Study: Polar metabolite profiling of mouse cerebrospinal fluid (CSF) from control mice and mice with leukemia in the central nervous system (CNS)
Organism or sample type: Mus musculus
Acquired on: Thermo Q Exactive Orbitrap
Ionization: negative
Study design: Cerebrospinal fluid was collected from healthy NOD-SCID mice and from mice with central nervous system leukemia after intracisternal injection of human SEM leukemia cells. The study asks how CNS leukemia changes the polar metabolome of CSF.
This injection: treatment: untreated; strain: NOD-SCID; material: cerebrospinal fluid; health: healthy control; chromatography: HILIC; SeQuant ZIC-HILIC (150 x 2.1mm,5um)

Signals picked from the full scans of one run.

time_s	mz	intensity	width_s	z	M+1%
630	111.009	5.0e7	24	-	-
630	99.009	3.3e7	17	-	-
630	164.028	1.1e7	16	-	-
631	417.053	8.1e6	14	1	17
631	207.015	2.1e8	14	1	7
631	163.025	2.0e8	10	-	-
631	423.023	1.0e8	11	1	14
631	407.028	6.5e7	14	1	14
631	425.039	6.1e7	15	1	15
631	415.037	4.1e7	11	1	14
631	101.024	3.5e7	24	1	6
631	245.971	2.1e7	12	-	-
631	406.032	1.6e7	13	-	-
631	399.043	1.0e7	13	1	16
633	422.027	2.6e7	12	-	-
633	100.040	2.0e7	21	1	5
633	127.004	1.6e7	17	-	-
636	128.035	3.0e7	57	-	-
636	145.014	2.3e7	29	-	-
638	105.019	1.3e8	14	-	-
639	75.009	5.6e7	8	-	-
639	96.970	8.1e6	6	-	-
641	395.028	2.4e7	10	1	13
641	377.018	2.5e7	10	1	12
641	106.023	8.4e6	8	-	-
641	376.021	5.8e6	10	-	-
642	394.966	2.8e8	3	1	18
642	306.986	2.9e7	3	1	13
642	257.982	2.0e7	3	-	-
642	602.988	6.4e6	3	-	-
643	106.996	1.5e7	11	-	-
644	105.019	3.7e8	10	-	-
646	355.016	9.2e6	14	1	12
647	177.004	5.9e7	18	-	-
647	88.988	6.1e6	10	-	-
649	96.970	2.1e7	19	-	-
649	106.996	1.6e7	6	-	-
651	363.002	3.5e8	14	1	12
651	362.006	8.6e7	14	-	-
651	133.014	3.7e7	13	1	4
651	106.023	1.3e7	11	-	-
651	99.009	1.3e7	5	-	-
651	349.023	1.2e7	18	1	11
651	319.012	8.4e6	11	-	-
652	170.994	2.4e7	13	1	8
654	179.056	3.5e7	14	-	-
654	192.052	1.6e7	11	-	-
654	422.039	1.1e7	10	-	-
655	99.009	1.0e7	13	-	-
657	105.019	2.4e8	6	-	-
658	393.013	1.9e8	8	1	12
658	392.016	4.8e7	8	-	-
658	217.035	7.6e6	17	-	-
658	127.004	6.1e6	13	-	-
663	135.024	8.8e6	11	-	-
665	423.023	5.0e8	30	1	13
665	422.027	1.2e8	31	-	-
665	147.030	1.6e7	16	-	-
665	379.033	1.2e7	33	-	-
665	311.062	1.2e7	14	1	12
665	88.988	8.3e6	11	-	-
666	394.966	3.7e7	3	1	16
666	135.030	1.3e9	21	1	5
666	207.015	3.3e8	19	1	7
666	415.037	1.7e7	21	1	15
668	135.034	6.4e6	22	1	13
670	75.009	1.5e7	8	-	-
670	89.024	6.8e6	53	-	-
671	273.025	1.2e7	20	-	-
677	394.966	6.9e7	3	1	16
677	306.986	6.1e6	3	1	13
678	75.009	1.4e7	5	-	-
681	94.981	9.5e6	30	-	-
681	88.988	9.1e6	11	-	-
684	118.999	6.5e6	5	-	-
686	106.996	1.8e7	11	-	-
688	394.966	6.3e7	3	1	16
693	118.999	1.4e8	14	1	3
693	335.007	9.0e7	13	1	11
693	334.011	2.2e7	13	-	-
695	246.990	2.1e7	9	1	7
697	128.035	1.7e7	21	-	-
697	94.981	1.1e7	14	-	-
698	106.996	2.1e7	16	-	-
698	89.024	6.4e6	114	-	-
703	425.039	5.0e7	8	1	14
703	424.042	1.2e7	7	-	-
703	337.022	9.3e6	8	1	9
706	165.041	1.6e8	11	1	6
706	209.030	1.1e8	13	1	7
706	427.054	5.8e7	8	1	13
706	88.988	3.9e7	6	-	-
706	426.058	1.4e7	8	-	-
708	147.030	2.0e7	32	-	-
709	279.036	6.9e6	10	-	-
711	394.966	8.3e8	3	1	15
711	153.997	1.6e8	83	-	-
711	257.982	1.4e8	3	-	-
711	306.986	1.0e8	3	1	10
711	259.985	2.9e7	3	-	-
711	169.992	2.3e7	6	-	-
711	138.986	2.0e7	6	-	-
711	364.992	1.5e7	3	1	13
711	350.976	1.2e7	3	1	10
711	416.947	1.1e7	3	-	-
711	152.989	1.1e7	6	-	-
711	276.988	7.7e6	4	-	-
711	426.938	7.0e6	4	-	-
711	110.991	6.0e6	6	-	-
713	307.012	9.0e7	11	1	9
713	306.016	2.1e7	11	-	-
713	148.955	1.6e7	6	-	-
713	304.996	1.2e7	14	1	9
713	89.991	8.3e6	8	-	-
714	257.982	1.1e7	2	-	-
716	220.940	8.7e7	11	-	-
716	298.917	3.7e7	11	-	-
716	147.030	1.8e7	77	-	-
717	88.988	3.2e8	13	-	-
719	394.966	2.3e8	3	1	16
719	306.986	2.2e7	3	1	13
719	145.014	1.6e7	119	-	-
719	257.982	1.6e7	3	-	-
719	233.011	1.0e7	3	1	7
722	88.988	2.8e8	8	-	-
724	135.030	1.0e8	5	-	-
724	138.971	2.3e7	6	-	-
725	235.010	3.7e7	10	1	7
725	232.046	1.3e7	14	-	-
729	135.030	1.0e8	50	-	-
729	96.960	2.6e7	11	-	-
729	128.035	1.7e7	123	-	-
729	194.928	1.5e7	11	-	-
734	191.020	1.3e8	14	1	6
734	111.009	1.2e7	13	-	-
735	173.009	2.2e7	11	1	7
735	123.999	1.1e7	43	-	-
740	88.988	4.3e7	18	-	-
742	207.015	1.0e7	14	-	-
743	106.996	2.5e7	37	-	-
743	123.999	1.2e7	10	-	-
743	94.981	1.2e7	47	-	-
743	204.051	1.0e7	13	-	-
745	248.041	2.5e7	13	1	10
746	394.966	4.3e8	3	1	17
746	306.986	4.0e7	3	1	12
746	257.982	2.5e7	4	1	12
746	426.938	1.2e7	3	1	16
746	362.994	1.1e7	3	1	15
746	169.992	7.1e6	6	-	-
746	275.013	6.3e6	3	1	8
756	394.966	5.1e7	5	1	16
758	197.987	1.8e8	104	-	-
758	199.983	8.5e6	103	1	8
761	153.997	1.3e8	61	1	7
761	307.031	3.5e7	11	1	10
761	106.996	2.8e7	24	-	-
761	123.999	1.4e7	23	1	7
762	198.990	1.5e7	104	-	-
767	129.019	1.5e7	89	-	-
772	337.042	2.1e7	11	1	11
774	394.966	4.1e7	3	1	15
774	105.019	3.4e7	13	-	-
780	116.983	6.6e7	21	1	3
782	394.966	6.3e7	3	1	14
782	306.986	6.3e6	3	1	12
793	105.019	3.0e7	15	-	-
795	394.966	8.3e7	3	1	15
795	307.031	1.6e7	18	-	-
795	306.986	8.2e6	3	1	11
796	277.020	8.5e6	12	-	-
800	189.004	9.0e6	13	-	-
801	394.966	1.2e8	3	1	16
801	306.986	1.3e7	3	1	12
806	105.019	3.1e7	13	-	-
808	337.042	1.9e7	18	1	13
808	347.026	1.3e7	15	1	13
811	187.966	6.6e6	15	1	6
813	173.104	7.5e6	6	-	-
815	394.966	5.4e7	3	1	18
821	105.019	3.0e7	23	-	-
821	173.105	1.2e7	15	1	7
827	394.966	7.0e7	3	1	15
832	373.042	1.4e7	15	1	16
832	106.996	7.8e6	105	-	-
838	135.030	5.3e7	44	-	-
840	128.035	9.5e6	42	-	-
847	105.019	2.6e7	5	-	-
848	394.966	4.5e7	8	1	16
853	105.019	2.8e7	8	-	-
860	94.981	1.4e7	185	-	-
864	347.026	5.8e6	16	1	14
866	394.966	3.5e7	4	1	15
866	105.019	2.4e7	6	-	-
876	129.019	6.9e6	54	-	-
885	135.030	4.2e7	13	-	-
885	105.019	2.6e7	29	-	-
885	128.035	7.4e6	49	-	-
885	147.030	6.5e6	49	-	-
907	105.019	2.2e7	5	-	-
908	135.030	3.8e7	6	-	-
915	135.030	3.9e7	10	-	-
924	135.030	3.6e7	8	-	-
931	105.019	2.1e7	8	-	-
937	105.019	2.0e7	5	-	-
937	410.961	1.2e7	18	1	15
944	105.019	2.0e7	6	-	-
952	135.030	3.2e7	8	-	-
962	105.019	2.1e7	18	-	-
965	394.966	1.4e8	3	1	17
965	135.030	3.4e7	13	-	-
965	306.986	1.3e7	3	1	14
965	362.994	8.0e6	3	1	16
965	426.938	7.4e6	3	1	16
965	106.996	5.9e6	44	-	-
973	135.030	3.1e7	7	-	-
981	135.030	3.2e7	36	-	-
988	94.981	1.3e7	70	-	-
989	105.019	1.9e7	11	-	-
993	394.966	1.1e8	3	1	17
993	306.986	1.1e7	3	1	11
1011	105.019	1.9e7	24	-	-
1028	188.939	6.3e7	46	-	-
1033	140.978	8.9e6	49	-	-
1035	166.957	4.2e7	36	-	-
1035	80.012	1.3e7	22	-	-
1035	665.781	9.3e6	26	-	-
1036	294.904	1.0e8	39	1	4
1036	268.924	6.6e7	40	-	-
1036	440.861	6.2e7	34	1	5
1036	612.799	4.1e7	31	1	8
1036	506.832	3.8e7	34	1	7
1036	546.825	2.9e7	32	1	6
1036	632.795	8.2e6	27	-	-
1036	162.960	1.8e8	40	-	-
1036	228.932	1.8e8	43	1	2
1036	400.869	1.5e8	35	-	-
1036	334.897	1.4e8	38	1	4
1036	100.986	5.8e7	51	-	-
1036	367.883	4.8e7	32	-	-
1036	347.886	4.7e7	33	-	-
1036	824.729	2.9e7	29	1	10
1036	930.693	1.7e7	27	1	12
1036	144.976	1.6e7	36	1	3
1036	184.968	1.4e7	49	-	-
1036	559.816	1.2e7	28	1	10
1036	685.779	9.1e6	24	-	-
1036	202.953	7.3e6	43	-	-
1036	791.743	6.4e6	24	-	-
1038	718.764	1.5e7	27	-	-
1038	312.914	9.1e6	38	-	-
1039	401.872	6.9e6	34	-	-
1039	120.067	6.3e6	10	-	-
1041	122.968	6.2e7	49	-	-
1041	206.950	7.9e6	46	-	-
1042	771.748	6.9e6	27	-	-
1042	738.760	6.8e6	27	-	-
1047	80.012	1.3e7	25	-	-
1047	120.067	7.2e6	8	-	-
1047	94.981	7.2e6	6	-	-
1058	408.856	5.9e6	17	1	11
1060	416.843	1.3e7	21	-	-
1060	456.835	8.0e6	21	1	5
1061	350.871	1.4e7	21	-	-
1063	244.906	1.6e7	26	-	-
1063	394.966	2.1e7	4	1	15
1063	310.878	1.5e7	22	-	-
1063	204.913	1.2e7	27	-	-
1068	178.934	8.6e6	27	-	-
1071	135.030	9.1e6	14	-	-
1081	135.030	8.5e6	15	-	-
1084	94.981	9.6e6	31	-	-
1084	105.019	7.7e6	21	-	-
1089	94.981	9.7e6	8	-	-
1099	394.966	1.7e7	3	1	15
1099	135.030	8.2e6	13	-	-
1100	105.019	8.5e6	11	-	-
1106	394.966	1.7e7	3	1	17
1107	94.981	9.5e6	7	-	-
1112	94.981	9.5e6	10	-	-
1113	394.966	2.0e7	3	1	16
1113	135.030	8.4e6	16	-	-
1125	94.981	9.4e6	11	-	-
1136	105.019	9.5e6	7	-	-
1140	94.981	9.3e6	7	-	-
1149	135.030	8.4e6	20	-	-
1156	105.019	1.1e7	16	-	-
1156	94.981	9.6e6	15	-	-
1161	394.966	1.0e7	3	1	16
1171	94.981	9.7e6	11	-	-
1171	135.030	9.2e6	25	-	-
1185	105.019	1.1e7	21	-	-
1187	94.981	9.3e6	15	-	-
1199	105.019	1.1e7	28	-	-
1199	135.030	9.5e6	16	-	-
1205	94.981	9.5e6	15	-	-
1220	135.030	9.4e6	8	-	-
1221	94.981	9.4e6	20	-	-
1235	135.030	9.1e6	13	-	-
1238	94.981	9.2e6	10	-	-
1244	94.981	8.0e6	7	-	-
1251	94.981	9.3e6	15	-	-
